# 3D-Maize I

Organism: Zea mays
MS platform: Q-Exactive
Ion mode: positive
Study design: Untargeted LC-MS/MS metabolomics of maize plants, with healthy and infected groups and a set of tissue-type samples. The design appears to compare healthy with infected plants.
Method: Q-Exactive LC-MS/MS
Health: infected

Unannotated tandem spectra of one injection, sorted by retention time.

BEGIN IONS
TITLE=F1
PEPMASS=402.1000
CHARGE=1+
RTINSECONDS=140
95.0498 4
103.0760 4
110.0606 9
145.0286 4
150.0556 5
166.0500 36
167.0556 5
177.0546 15
178.0497 47
193.0862 4
194.0449 100
195.0483 13
196.0609 13
212.0551 5
END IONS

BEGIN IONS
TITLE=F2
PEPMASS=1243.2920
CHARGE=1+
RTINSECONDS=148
331.0995 17
633.1426 100
634.1458 26
END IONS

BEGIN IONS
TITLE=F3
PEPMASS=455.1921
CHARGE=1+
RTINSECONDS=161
87.0451 1
155.0328 1
172.0994 1
173.0135 2
207.1004 1
271.0464 2
293.1096 1
325.0324 11
428.0265 1
455.1880 100
END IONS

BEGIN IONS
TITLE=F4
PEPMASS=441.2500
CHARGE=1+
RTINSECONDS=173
81.0709 3
87.0451 3
123.1179 3
184.0754 3
196.1718 2
201.0372 14
202.1091 3
203.0522 11
261.1852 3
263.1985 18
264.2047 2
291.1004 2
441.2463 100
END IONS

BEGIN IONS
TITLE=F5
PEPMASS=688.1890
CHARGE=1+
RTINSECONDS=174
140.0706 29
186.0762 23
214.0744 9
299.0550 35
313.0352 9
315.0501 9
331.0808 100
332.0843 12
395.0755 18
480.0913 18
506.1079 10
524.1197 18
527.1532 12
542.1280 9
END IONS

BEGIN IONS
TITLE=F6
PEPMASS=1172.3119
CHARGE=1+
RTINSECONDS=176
85.0290 15
299.0546 62
300.0576 16
329.0646 20
353.0648 20
367.0810 25
395.0756 55
396.0771 13
413.0863 85
414.0899 29
431.0973 100
432.1005 34
433.1100 28
449.1072 37
END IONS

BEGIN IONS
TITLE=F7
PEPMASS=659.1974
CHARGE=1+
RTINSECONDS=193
315.0491 7
316.0569 5
329.0655 9
331.0810 100
332.0844 19
497.1460 23
498.1498 9
END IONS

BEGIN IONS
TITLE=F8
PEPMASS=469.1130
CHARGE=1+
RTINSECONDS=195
115.0508 14
123.1180 25
184.0747 24
202.1096 19
287.0398 23
289.0564 21
313.0738 16
315.0540 47
315.0920 61
316.0588 21
339.0546 21
340.0581 17
423.0705 100
454.0921 25
END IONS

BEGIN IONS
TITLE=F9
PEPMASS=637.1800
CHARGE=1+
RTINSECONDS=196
175.0388 54
207.0651 100
299.0549 66
313.0704 51
315.0494 51
329.0648 25
339.0925 28
367.0807 37
395.0763 83
396.0872 18
409.0927 27
413.0872 54
427.1057 32
431.1054 20
END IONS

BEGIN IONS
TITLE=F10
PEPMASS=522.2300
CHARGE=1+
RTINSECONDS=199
81.0704 14
85.0298 6
121.0660 6
148.0520 10
149.0597 16
162.0309 8
163.0775 6
177.0545 12
181.0882 7
191.0702 24
209.0804 15
237.0756 100
238.0789 15
353.1620 7
END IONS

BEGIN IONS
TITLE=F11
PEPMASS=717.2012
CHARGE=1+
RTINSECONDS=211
315.0549 4
329.0714 11
331.0811 100
332.0843 18
527.1655 3
555.1499 22
556.1602 3
575.5062 6
END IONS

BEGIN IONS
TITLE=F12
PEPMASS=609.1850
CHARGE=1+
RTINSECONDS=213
84.0823 23
85.0297 21
289.0573 33
299.0540 56
300.0619 15
303.0495 100
315.0495 37
329.0707 22
331.0874 21
339.0925 33
367.0880 38
395.0760 74
413.0866 54
431.1062 27
END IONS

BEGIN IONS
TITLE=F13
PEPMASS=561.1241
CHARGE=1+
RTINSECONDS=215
89.0609 5
95.0865 4
203.1818 4
284.0719 14
299.0594 16
315.0531 6
316.0613 5
329.0682 4
330.0764 12
331.0807 95
332.0909 20
463.2665 4
501.1149 14
561.1254 100
END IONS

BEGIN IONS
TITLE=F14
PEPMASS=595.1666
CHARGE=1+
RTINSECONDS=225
85.0298 46
287.0544 73
299.0554 100
300.0617 19
329.0694 21
339.0911 24
353.0704 13
367.0801 41
368.0883 19
395.0762 72
396.0855 26
413.0882 91
414.0977 27
431.0973 69
END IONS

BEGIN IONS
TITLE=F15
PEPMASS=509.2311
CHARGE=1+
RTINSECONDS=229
85.0296 14
91.0557 17
95.0869 6
97.0297 14
105.0196 8
109.0294 7
127.0408 26
145.0511 13
271.0464 8
287.0414 16
289.0523 47
465.2552 19
491.2336 8
509.2349 100
END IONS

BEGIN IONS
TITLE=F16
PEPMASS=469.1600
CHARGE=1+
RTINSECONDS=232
81.0710 6
102.0929 55
104.8731 5
123.1180 12
124.9723 5
234.2044 5
428.1531 23
469.1666 100
END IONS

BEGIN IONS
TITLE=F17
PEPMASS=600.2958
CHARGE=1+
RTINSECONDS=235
81.0713 8
168.0844 16
231.0470 7
270.1025 16
275.2051 9
282.1519 44
283.1601 8
331.0874 7
350.2151 13
368.2255 12
384.1712 31
385.1776 16
453.2414 100
454.2443 36
END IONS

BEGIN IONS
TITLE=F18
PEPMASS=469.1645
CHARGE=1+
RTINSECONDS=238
123.1178 9
133.0657 3
145.0516 3
184.1187 3
202.1092 3
215.7663 3
231.7995 3
250.9290 3
263.2834 3
388.1807 3
441.1402 3
469.1635 100
END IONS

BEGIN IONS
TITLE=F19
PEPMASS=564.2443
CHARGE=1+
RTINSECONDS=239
81.0709 14
149.0234 100
150.0282 7
161.0603 5
207.0650 44
265.0869 4
265.1117 32
275.2047 6
295.1219 24
349.2424 11
367.2546 9
476.1367 5
516.5826 6
END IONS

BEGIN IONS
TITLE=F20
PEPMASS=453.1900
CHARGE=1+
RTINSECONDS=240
101.0606 1
317.0524 1
389.2963 1
413.2720 2
453.1881 100
END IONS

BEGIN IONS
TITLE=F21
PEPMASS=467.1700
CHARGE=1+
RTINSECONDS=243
81.0710 1
93.0710 1
95.0872 1
123.1180 1
161.1863 1
202.1087 1
214.9064 1
272.7619 1
467.1674 100
END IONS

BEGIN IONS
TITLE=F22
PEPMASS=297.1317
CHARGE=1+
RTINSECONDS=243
81.0712 6
95.0870 3
123.1182 3
133.0649 76
134.0692 4
202.1087 3
232.9319 9
250.9421 6
251.1275 3
297.1307 100
END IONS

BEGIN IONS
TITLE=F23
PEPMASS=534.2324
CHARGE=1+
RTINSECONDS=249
123.1182 6
149.0233 87
150.0279 7
207.0650 94
208.0703 8
209.2446 5
265.1067 100
266.1147 20
276.1329 5
287.0586 11
512.1467 6
END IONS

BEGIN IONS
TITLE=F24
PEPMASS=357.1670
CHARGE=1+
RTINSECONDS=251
81.0712 24
83.0869 22
87.0453 6
90.9780 25
101.0976 24
123.1186 32
145.0510 6
156.9915 13
160.0990 57
202.1097 13
220.9357 19
240.2317 100
257.0808 21
357.1680 10
END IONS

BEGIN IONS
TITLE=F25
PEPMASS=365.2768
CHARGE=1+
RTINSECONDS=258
123.1182 4
126.0527 94
127.0575 4
240.2320 51
241.2356 10
262.1888 5
262.2140 86
263.2175 17
307.2392 5
307.2716 100
308.2747 22
319.1490 4
END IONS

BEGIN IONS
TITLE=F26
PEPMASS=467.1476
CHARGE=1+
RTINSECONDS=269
123.1182 8
315.0527 8
316.0583 7
424.4119 7
467.1486 100
END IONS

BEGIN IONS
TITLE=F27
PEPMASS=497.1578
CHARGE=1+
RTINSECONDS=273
123.1183 7
133.0664 25
197.2434 4
318.0362 5
331.0870 20
497.1575 100
END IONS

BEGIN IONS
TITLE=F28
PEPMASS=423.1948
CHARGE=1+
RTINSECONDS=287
78.9177 27
79.8820 25
81.0710 43
86.0830 21
90.9781 100
93.9716 23
95.0868 26
123.1179 51
149.0240 28
202.1094 47
220.9374 48
221.0100 24
END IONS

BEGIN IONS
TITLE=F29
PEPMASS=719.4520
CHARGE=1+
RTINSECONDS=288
101.1202 5
109.1022 5
155.8839 5
182.1968 5
184.0758 7
247.1325 9
319.7003 6
335.0905 6
463.2881 8
493.2994 7
549.4955 10
719.4514 100
END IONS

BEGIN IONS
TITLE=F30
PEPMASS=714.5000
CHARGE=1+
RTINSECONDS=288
81.0712 30
85.1023 10
93.0711 11
95.0504 9
95.0860 41
107.0865 9
109.1025 12
121.1025 9
123.1186 9
163.1129 9
181.1220 51
573.4872 100
574.4931 45
575.5024 81
END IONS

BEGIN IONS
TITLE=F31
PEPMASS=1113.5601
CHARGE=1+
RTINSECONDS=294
537.3037 15
538.3053 6
699.2388 3
699.3555 100
700.3589 39
701.3617 5
END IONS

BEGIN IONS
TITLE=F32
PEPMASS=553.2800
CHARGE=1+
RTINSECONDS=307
81.0709 3
83.8693 3
85.1024 3
89.0610 6
89.9440 2
95.0866 5
109.1023 4
123.1181 10
133.0873 4
133.1019 3
186.9679 3
236.2929 3
338.2069 3
553.2757 100
END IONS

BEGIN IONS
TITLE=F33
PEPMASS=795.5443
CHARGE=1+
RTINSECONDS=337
86.0970 11
125.0014 3
146.9837 4
162.9576 3
184.0735 51
185.0775 2
795.5439 100
END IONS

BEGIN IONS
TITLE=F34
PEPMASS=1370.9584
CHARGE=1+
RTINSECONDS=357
327.0770 4
383.1403 16
439.2031 44
440.2065 11
495.2655 100
496.2689 31
551.3281 56
552.3315 21
607.3908 55
608.3937 20
663.4531 81
664.4565 36
708.5101 8
709.5142 4
END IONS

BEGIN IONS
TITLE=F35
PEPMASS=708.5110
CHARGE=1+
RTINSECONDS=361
327.0780 11
383.1405 30
384.1437 10
439.2032 58
440.2064 21
495.2658 100
496.2693 43
497.2719 7
551.3284 46
552.3318 24
607.3909 47
608.3944 26
663.4530 36
664.4570 22
END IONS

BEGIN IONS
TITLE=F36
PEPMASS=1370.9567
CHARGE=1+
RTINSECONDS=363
327.0776 5
383.1407 16
384.1447 4
439.2032 47
440.2065 12
495.2658 100
496.2692 30
551.3282 51
552.3320 18
607.3910 46
608.3943 17
663.4534 70
664.4569 31
708.5110 6
END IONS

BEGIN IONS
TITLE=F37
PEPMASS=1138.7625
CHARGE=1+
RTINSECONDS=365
327.0779 8
347.1760 10
383.1405 23
384.1434 7
439.2034 45
440.2065 16
495.2657 100
496.2690 40
551.3286 57
552.3315 24
607.3914 59
608.3940 29
663.4530 65
664.4568 38
END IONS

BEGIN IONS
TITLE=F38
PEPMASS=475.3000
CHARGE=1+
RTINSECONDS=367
235.0516 5
251.0466 83
252.0499 11
291.1143 9
307.1091 72
308.1124 14
347.1768 19
363.1717 100
364.1751 28
403.2394 8
419.2343 15
420.2374 5
459.3040 3
END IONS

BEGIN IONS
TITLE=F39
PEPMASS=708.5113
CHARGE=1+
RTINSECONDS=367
327.0774 11
383.1404 34
384.1439 10
439.2030 60
440.2065 20
495.2656 100
496.2687 38
497.2719 6
551.3281 51
552.3317 27
607.3909 54
608.3939 27
663.4533 43
664.4564 27
END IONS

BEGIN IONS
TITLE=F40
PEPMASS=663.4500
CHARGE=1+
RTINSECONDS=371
95.0868 5
199.1330 13
327.0777 24
383.1408 44
384.1439 12
439.2029 67
440.2062 21
495.2656 100
496.2690 40
551.3287 58
552.3323 26
607.3911 39
608.3947 19
663.4510 16
END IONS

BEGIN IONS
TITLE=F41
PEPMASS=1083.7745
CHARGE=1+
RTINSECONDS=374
83.8894 3
183.8007 2
412.1476 3
538.5203 3
910.5973 3
1060.4878 4
1083.7725 100
END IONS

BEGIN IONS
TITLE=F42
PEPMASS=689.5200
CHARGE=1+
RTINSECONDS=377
83.0868 1
89.0608 1
95.0867 1
97.1025 1
109.1023 1
125.0970 1
184.0765 1
189.1127 1
196.0640 1
387.2414 1
689.5168 100
END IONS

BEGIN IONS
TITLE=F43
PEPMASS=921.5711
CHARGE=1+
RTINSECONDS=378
497.2543 100
498.2574 34
549.2234 15
554.2592 15
555.2692 18
570.2941 20
581.2379 72
582.2448 60
583.2527 24
599.2657 28
625.2649 25
642.2786 19
643.2764 29
921.5703 22
END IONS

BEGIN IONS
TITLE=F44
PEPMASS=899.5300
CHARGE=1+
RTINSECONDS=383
126.1040 3
447.2204 3
474.2092 3
475.2209 8
487.2140 13
488.2221 5
501.2370 6
529.2279 4
589.2546 6
811.5095 11
812.5355 7
839.5096 31
840.5107 24
899.5308 100
END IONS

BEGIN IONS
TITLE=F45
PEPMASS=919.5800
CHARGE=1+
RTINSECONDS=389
497.2658 26
511.2412 10
571.2630 13
581.2699 78
582.2775 25
583.2686 9
595.2612 12
598.2464 7
609.2825 35
625.2747 7
640.2988 7
641.2980 100
642.2949 41
643.2886 9
END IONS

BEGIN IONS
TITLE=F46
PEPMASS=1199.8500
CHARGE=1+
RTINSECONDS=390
165.2000 5
307.0879 6
340.9042 5
768.6617 5
1021.2950 6
1056.1952 6
1172.9082 7
1199.8596 100
END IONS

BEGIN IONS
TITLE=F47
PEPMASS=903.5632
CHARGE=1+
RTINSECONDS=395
409.2009 12
450.2057 12
473.2440 10
522.2240 13
549.2108 25
550.2166 17
575.2756 11
581.2385 100
582.2435 71
583.2496 25
625.2626 21
860.5466 12
861.5505 14
903.5601 14
END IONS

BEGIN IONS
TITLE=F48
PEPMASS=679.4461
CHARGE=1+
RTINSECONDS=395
381.1234 30
437.1863 50
439.2029 35
493.2505 80
494.2548 32
495.2641 53
549.3129 100
550.3170 52
601.4655 92
605.3744 96
606.3781 56
607.3915 27
661.4374 92
662.4422 57
END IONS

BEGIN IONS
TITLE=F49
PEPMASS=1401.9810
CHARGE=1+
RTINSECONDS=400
459.2187 8
460.2228 10
461.2414 6
519.2500 4
533.2540 87
534.2575 45
535.2589 8
592.2673 29
593.2747 100
594.2787 46
595.2800 9
871.5707 64
872.5753 62
873.5753 19
END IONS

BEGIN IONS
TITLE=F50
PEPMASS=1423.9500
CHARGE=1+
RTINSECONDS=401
313.1801 11
539.1257 3
539.2413 100
540.2446 35
541.2574 3
553.3896 15
554.3901 5
615.2586 7
893.5525 20
894.5580 13
END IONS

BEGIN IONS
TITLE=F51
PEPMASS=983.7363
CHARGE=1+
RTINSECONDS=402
187.0391 13
313.1805 90
314.1844 14
453.3421 8
553.3888 100
554.3932 33
555.3964 7
END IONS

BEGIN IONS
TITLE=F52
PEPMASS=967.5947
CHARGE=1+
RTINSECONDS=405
85.0296 4
97.0298 15
109.0298 4
117.0923 3
127.0403 6
374.0330 4
555.2548 4
687.3676 14
711.3712 16
712.3664 7
967.5958 100
END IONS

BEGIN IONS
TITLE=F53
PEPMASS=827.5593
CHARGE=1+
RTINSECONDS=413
81.0713 8
85.0297 3
86.0970 12
93.0709 4
95.0871 8
109.1025 7
125.0011 7
151.0766 4
184.0733 100
519.2928 27
520.3051 11
549.3426 15
550.3529 7
827.5619 98
END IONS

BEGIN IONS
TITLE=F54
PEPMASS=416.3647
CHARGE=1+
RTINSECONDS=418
150.0675 24
151.0754 100
152.0805 14
164.0832 4
177.0916 3
191.1066 27
192.1101 4
416.3644 75
END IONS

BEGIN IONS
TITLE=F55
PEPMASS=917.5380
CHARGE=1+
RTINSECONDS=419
533.2311 12
551.2363 6
561.2103 25
562.2274 15
575.2695 8
579.2224 100
580.2247 39
581.2448 10
593.2559 21
621.2327 38
622.2484 14
638.2383 22
639.2429 92
640.2454 35
END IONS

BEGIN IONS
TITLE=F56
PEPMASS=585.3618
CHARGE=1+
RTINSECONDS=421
263.2025 4
281.2509 4
295.1695 5
312.1723 6
313.1803 100
314.1835 22
315.1837 3
345.1130 3
345.1527 90
346.1556 19
347.1557 7
END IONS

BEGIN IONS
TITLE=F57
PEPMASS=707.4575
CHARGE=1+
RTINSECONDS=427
81.0712 14
93.0713 10
95.0870 19
134.9818 100
383.1471 12
439.2032 24
495.2658 16
573.4987 10
577.5294 10
595.4685 61
596.4718 35
597.4808 18
607.4016 10
707.4503 19
END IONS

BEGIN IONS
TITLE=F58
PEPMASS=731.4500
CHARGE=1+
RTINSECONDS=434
79.0556 8
81.0705 24
93.0712 10
95.0870 22
107.0868 8
121.1026 9
134.9818 100
184.0757 7
597.4985 8
598.5025 9
603.5323 13
619.4696 61
620.4730 33
621.4842 23
END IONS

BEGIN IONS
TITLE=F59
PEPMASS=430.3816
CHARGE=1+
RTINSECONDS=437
90.9779 7
119.0871 5
136.0898 5
137.0976 5
158.9661 7
163.1140 5
164.0832 40
165.0910 100
166.0945 14
205.1254 12
226.9553 7
311.2999 6
430.3807 79
END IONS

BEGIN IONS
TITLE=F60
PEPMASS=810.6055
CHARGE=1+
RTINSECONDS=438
81.0712 4
86.0977 4
95.0870 5
109.1022 1
125.0014 1
184.0733 33
239.2393 2
255.2359 1
262.2577 4
283.2683 4
313.2729 12
500.3280 1
551.5126 4
810.6057 100
END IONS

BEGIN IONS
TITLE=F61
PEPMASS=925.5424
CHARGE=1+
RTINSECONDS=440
528.2127 19
538.2431 12
539.2431 26
540.2521 6
543.2411 10
553.2318 12
556.2159 9
571.2297 64
572.2344 23
597.2480 28
598.2604 12
683.2831 100
684.2870 42
907.5483 10
END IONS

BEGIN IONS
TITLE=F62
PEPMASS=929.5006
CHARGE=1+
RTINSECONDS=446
574.1816 62
575.1874 100
576.1907 49
577.1824 16
591.1826 24
592.1986 11
619.1840 9
620.1937 9
651.2040 50
652.2092 29
653.2178 9
792.5895 26
793.5954 31
794.6161 12
END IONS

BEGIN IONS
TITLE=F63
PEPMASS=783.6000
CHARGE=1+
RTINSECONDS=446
86.0970 12
95.0860 4
125.0015 6
184.0508 4
184.0734 100
185.0768 7
783.6107 12
END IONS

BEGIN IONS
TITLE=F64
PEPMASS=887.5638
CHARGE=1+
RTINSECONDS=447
459.2258 13
460.2320 11
473.2424 10
533.2643 12
547.2442 10
548.2485 22
549.2517 9
593.2843 10
607.2629 11
608.2577 25
609.2631 13
827.5443 13
828.5693 9
887.5677 100
END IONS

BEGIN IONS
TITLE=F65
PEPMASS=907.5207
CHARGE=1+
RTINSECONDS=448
495.1656 36
496.1700 31
497.1695 15
539.2421 14
541.2063 17
553.2201 41
554.2252 16
569.2028 77
570.2054 47
571.2045 16
597.1970 21
628.2164 68
629.2203 100
630.2208 53
END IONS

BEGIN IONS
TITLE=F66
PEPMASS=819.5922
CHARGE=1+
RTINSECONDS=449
87.0454 7
97.1023 5
184.0750 6
363.1980 20
431.2606 20
513.3353 7
514.3403 5
527.1214 6
651.4471 6
801.5915 30
802.5991 21
819.5916 100
END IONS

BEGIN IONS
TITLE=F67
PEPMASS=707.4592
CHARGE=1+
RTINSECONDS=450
79.0553 8
81.0711 13
93.0712 9
95.0869 17
107.0865 8
109.1017 6
121.1023 7
134.9818 100
573.4909 14
574.4954 5
577.5260 9
595.4691 78
596.4724 41
597.4836 27
END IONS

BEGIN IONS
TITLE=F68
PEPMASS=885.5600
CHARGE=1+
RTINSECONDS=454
329.0274 5
475.2213 6
519.2399 9
533.2604 6
547.2334 65
548.2368 30
549.2437 6
579.2604 10
593.2789 5
605.2374 5
606.2463 11
607.2544 100
608.2581 49
609.2628 6
END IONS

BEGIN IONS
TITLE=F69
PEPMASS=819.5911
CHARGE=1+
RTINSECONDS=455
89.0606 5
184.0747 8
295.1350 23
323.1998 5
363.1947 7
478.1598 5
583.3844 15
583.8608 5
592.5066 5
753.4603 19
774.5986 20
801.5815 49
802.5797 27
819.5923 100
END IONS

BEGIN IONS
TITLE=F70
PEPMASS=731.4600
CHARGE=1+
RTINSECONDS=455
79.0555 11
81.0712 19
93.0713 12
95.0860 20
107.0869 9
109.1027 14
121.1027 8
134.9818 100
184.0755 11
597.5001 8
603.5344 13
619.4698 65
620.4741 31
621.4835 29
END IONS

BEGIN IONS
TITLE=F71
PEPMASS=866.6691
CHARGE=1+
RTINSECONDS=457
95.0868 1
184.0750 1
391.3908 1
500.3272 2
638.6611 1
641.5239 3
642.5241 1
693.1806 1
731.4799 1
782.1417 1
831.2739 1
866.6688 100
END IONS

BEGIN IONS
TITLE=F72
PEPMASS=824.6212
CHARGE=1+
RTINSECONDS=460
110.9810 1
141.8865 1
369.8168 1
371.0631 2
500.3209 2
824.6224 100
END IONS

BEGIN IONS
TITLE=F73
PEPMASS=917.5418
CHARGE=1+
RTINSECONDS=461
474.2046 100
475.2087 52
487.2123 18
506.2319 50
507.2347 19
533.2179 55
534.2238 59
535.2267 19
547.2341 20
561.2515 21
589.2440 26
620.2634 50
621.2687 21
917.5370 47
END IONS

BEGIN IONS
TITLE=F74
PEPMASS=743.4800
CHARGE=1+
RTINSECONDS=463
81.0704 5
83.0861 5
95.0860 6
97.1026 3
176.9924 4
184.0734 21
195.0030 100
571.4709 11
572.4741 5
573.4846 4
601.5112 4
743.4803 6
END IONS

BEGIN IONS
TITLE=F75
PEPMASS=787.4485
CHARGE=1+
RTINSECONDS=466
86.0970 16
124.9999 8
137.0596 3
184.0734 100
185.0770 8
198.9742 41
787.4490 9
END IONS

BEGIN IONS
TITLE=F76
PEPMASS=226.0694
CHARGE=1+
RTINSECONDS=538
90.9772 43
128.9522 4
155.0591 4
155.9758 4
158.0813 100
159.0865 6
163.9422 13
165.0434 4
170.0831 6
180.0666 6
181.9532 17
184.9708 4
203.9410 11
208.0636 10
END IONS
